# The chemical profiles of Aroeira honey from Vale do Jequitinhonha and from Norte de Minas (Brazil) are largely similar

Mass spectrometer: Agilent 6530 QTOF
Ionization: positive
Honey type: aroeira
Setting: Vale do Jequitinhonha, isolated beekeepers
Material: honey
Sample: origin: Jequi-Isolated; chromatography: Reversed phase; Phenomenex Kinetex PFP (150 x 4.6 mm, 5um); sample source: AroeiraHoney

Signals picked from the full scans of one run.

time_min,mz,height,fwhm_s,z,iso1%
3.15,348.098,2.7e3,12,-,-
3.15,170.081,1.7e3,5,-,-
3.15,140.984,1.6e3,3,-,-
3.15,110.071,1.3e3,17,-,-
3.15,161.067,2.6e3,7,-,-
3.15,114.092,1.2e3,11,-,-
3.16,155.019,2.0e3,10,-,-
3.17,245.122,2.2e3,8,-,-
3.17,241.945,2.0e3,18,-,-
3.17,217.070,1.5e3,6,-,-
3.17,246.131,1.5e3,3,-,-
3.17,247.041,1.2e3,13,-,-
3.17,239.015,1.2e3,13,-,-
3.18,303.119,1.6e3,3,-,-
3.18,159.023,1.3e3,13,-,-
3.18,345.069,1.3e3,5,-,-
3.18,142.993,1.2e3,4,-,-
3.19,219.020,2.1e3,3,-,-
3.19,274.167,1.2e3,8,-,-
3.20,109.942,1.7e3,8,-,-
3.20,122.965,1.6e3,3,-,-
3.20,394.170,1.2e3,11,-,-
3.21,122.097,4.0e3,3,-,-
3.21,121.029,2.8e3,6,-,-
3.21,315.157,2.2e3,3,-,-
3.21,180.975,1.9e3,37,-,-
3.21,297.241,1.8e3,8,-,-
3.21,123.116,1.2e3,5,-,-
3.21,423.148,3.3e3,4,-,-
3.21,126.969,1.6e3,15,-,-
3.21,305.124,1.5e3,8,-,-
3.21,361.114,1.3e3,4,-,-
3.21,325.271,1.1e3,11,-,-
3.22,923.015,3.4e3,7,-,-
3.22,232.132,3.0e3,11,-,-
3.22,329.171,2.0e3,13,-,-
3.22,298.109,1.2e3,5,-,-
3.23,152.986,1.9e3,6,-,-
3.23,109.100,1.2e3,6,-,-
3.24,381.081,2.3e3,8,-,-
3.24,187.019,2.1e3,15,-,-
3.24,292.148,1.6e3,7,-,-
3.24,239.018,1.3e3,7,-,-
3.25,174.991,1.4e3,9,-,-
3.26,246.135,2.5e3,5,-,-
3.26,252.957,1.4e3,5,-,-
3.26,359.095,1.2e3,7,-,-
3.26,246.132,1.6e3,5,-,-
3.26,189.009,1.5e3,13,-,-
3.26,114.998,1.3e3,5,-,-
3.26,234.991,1.1e3,3,-,-
3.27,316.994,2.9e3,11,-,-
3.27,185.042,1.3e3,9,-,-
3.27,133.927,1.2e3,13,-,-
3.28,232.133,3.5e3,199,-,-
3.28,111.044,1.5e3,34,-,-
3.28,149.058,1.4e3,2,-,-
3.28,381.086,1.3e3,8,-,-
3.28,142.992,1.3e3,10,-,-
3.29,128.986,1.6e3,9,-,-
3.31,345.062,3.0e3,5,-,-
3.31,298.112,1.1e3,5,-,-
3.31,321.115,2.8e3,3,-,-
3.31,133.033,1.9e3,4,-,-
3.31,144.981,1.7e3,13,-,-
3.31,252.955,1.3e3,6,-,-
3.31,258.135,1.1e3,5,-,-
3.31,280.104,1.1e3,4,-,-
3.32,210.077,2.0e3,5,-,-
3.32,150.057,1.1e3,8,-,-
3.33,142.086,2.2e3,5,-,-
3.33,274.134,1.5e3,6,-,-
3.33,155.018,1.5e3,5,-,-
3.34,184.097,1.7e3,4,-,-
3.34,230.105,1.2e3,4,-,-
3.35,246.065,2.1e3,3,-,-
3.35,143.023,1.2e3,5,-,-
3.35,174.990,1.2e3,3,-,-
3.36,186.112,2.1e3,4,-,-
3.36,319.096,1.7e3,4,-,-
3.36,216.981,1.4e3,7,-,-
3.37,292.149,5.1e3,5,-,-
3.37,256.154,4.1e3,4,-,-
3.37,218.138,3.6e3,3,-,-
3.37,424.183,3.1e3,3,-,-
3.37,344.135,2.7e3,3,-,-
3.37,361.075,2.0e3,3,-,-
3.37,160.133,2.0e3,3,-,-
3.37,377.108,1.9e3,2,-,-
3.37,332.135,1.9e3,5,-,-
3.37,140.986,1.8e3,15,-,-
3.37,248.098,1.6e3,4,-,-
3.37,123.047,1.6e3,4,-,-
3.37,288.145,1.5e3,4,-,-
3.37,252.111,1.5e3,3,-,-
3.37,135.044,1.4e3,4,-,-
3.37,182.997,1.2e3,3,-,-
3.37,236.151,1.1e3,7,-,-
3.37,276.091,5.2e3,4,-,-
3.37,331.099,5.1e3,4,-,-
3.37,130.086,4.8e3,3,-,-
3.37,226.071,4.7e3,3,-,-
3.37,274.130,4.5e3,4,-,-
3.37,361.111,3.9e3,4,1,23
3.37,437.126,3.6e3,3,-,-
3.37,378.176,3.5e3,3,-,-
3.37,290.161,3.4e3,3,-,-
3.37,491.137,3.3e3,2,-,-
3.37,342.155,3.2e3,2,-,-
3.37,140.108,2.9e3,3,-,-
3.37,317.086,2.8e3,4,-,-
3.37,114.055,2.7e3,2,-,-
3.37,509.146,2.5e3,3,-,-
3.37,142.050,2.4e3,3,-,-
3.37,182.081,2.4e3,3,-,-
3.37,317.123,2.3e3,2,-,-
3.37,348.100,2.3e3,4,-,-
3.37,318.153,2.2e3,3,-,-
3.37,130.121,2.1e3,3,-,-
3.37,180.065,1.9e3,4,-,-
3.37,305.119,1.9e3,3,-,-
3.37,374.145,1.8e3,4,-,-
3.37,238.144,1.8e3,4,-,-
3.37,334.149,1.8e3,3,-,-
3.37,107.050,1.8e3,3,-,-
3.37,154.050,1.8e3,3,-,-
3.37,451.142,1.6e3,2,-,-
3.37,304.139,1.5e3,5,-,-
3.37,306.153,1.4e3,3,-,-
3.37,130.995,1.3e3,5,-,-
3.37,246.136,1.3e3,2,-,-
3.37,300.144,1.3e3,5,-,-
3.37,436.192,1.2e3,2,-,-
3.37,241.026,1.2e3,5,-,-
3.37,465.123,1.1e3,2,-,-
3.37,288.105,1.1e3,5,-,-
3.37,379.067,1.1e3,2,-,-
3.37,286.130,1.1e3,3,-,-
3.38,360.166,4.3e3,4,-,-
3.38,158.116,3.2e3,3,-,-
3.38,358.148,1.8e3,4,1,34
3.38,398.157,1.8e3,2,-,-
3.38,510.115,1.5e3,2,-,-
3.38,248.093,1.3e3,5,-,-
3.38,159.068,1.2e3,3,-,-
3.39,158.154,2.2e3,3,-,-
3.39,192.065,1.7e3,3,-,-
3.40,345.061,3.1e3,3,-,-
3.41,152.071,2.8e3,6,-,-
3.41,315.157,2.4e3,10,-,-
3.41,109.944,1.7e3,4,-,-
3.42,121.029,3.5e3,6,-,-
3.42,122.097,3.3e3,3,-,-
3.42,297.240,2.4e3,7,-,-
3.42,102.128,1.5e3,8,-,-
3.42,179.070,1.3e3,6,-,-
3.43,329.173,2.2e3,4,-,-
3.44,116.071,5.3e3,7,1,15
3.44,110.070,1.7e3,6,-,-
3.44,260.115,1.4e3,6,-,-
3.44,176.081,1.4e3,5,-,-
3.46,241.946,1.7e3,5,-,-
3.46,114.091,1.3e3,6,-,-
3.47,414.270,3.0e3,79,-,-
3.47,173.138,1.4e3,6,-,-
3.48,134.060,2.1e3,7,-,-
3.49,155.020,1.1e3,9,-,-
3.50,152.983,1.7e3,31,-,-
3.51,394.302,1.2e3,26,-,-
3.52,353.302,1.7e3,21,-,-
3.52,122.098,1.5e3,3,-,-
3.52,134.893,1.3e3,20,-,-
3.53,216.123,1.4e3,13,-,-
3.53,185.040,1.2e3,14,-,-
3.55,122.097,2.4e3,3,-,-
3.55,109.944,2.4e3,3,-,-
3.55,303.147,1.1e3,3,-,-
3.56,393.298,2.9e3,63,-,-
3.56,187.018,1.1e3,11,-,-
3.56,223.061,1.1e3,4,-,-
3.56,155.023,1.1e3,7,-,-
3.56,255.267,1.1e3,6,-,-
3.57,114.947,1.6e3,6,-,-
3.57,223.067,1.1e3,5,-,-
3.57,104.009,1.1e3,25,-,-
3.59,218.046,5.4e3,9,-,-
3.59,196.064,4.1e3,7,-,-
3.59,219.048,1.8e3,16,-,-
3.59,130.993,1.2e3,22,-,-
3.59,392.285,1.2e3,7,-,-
3.60,381.145,3.2e3,146,-,-
3.60,102.129,1.2e3,6,-,-
3.62,140.958,1.8e3,20,-,-
3.62,347.093,1.2e3,13,-,-
3.63,441.298,1.3e3,39,-,-
3.63,252.958,1.1e3,10,-,-
3.64,112.956,1.5e3,34,-,-
3.64,371.317,1.1e3,21,-,-
3.65,391.285,3.6e3,172,-,-
3.66,122.096,2.4e3,5,-,-
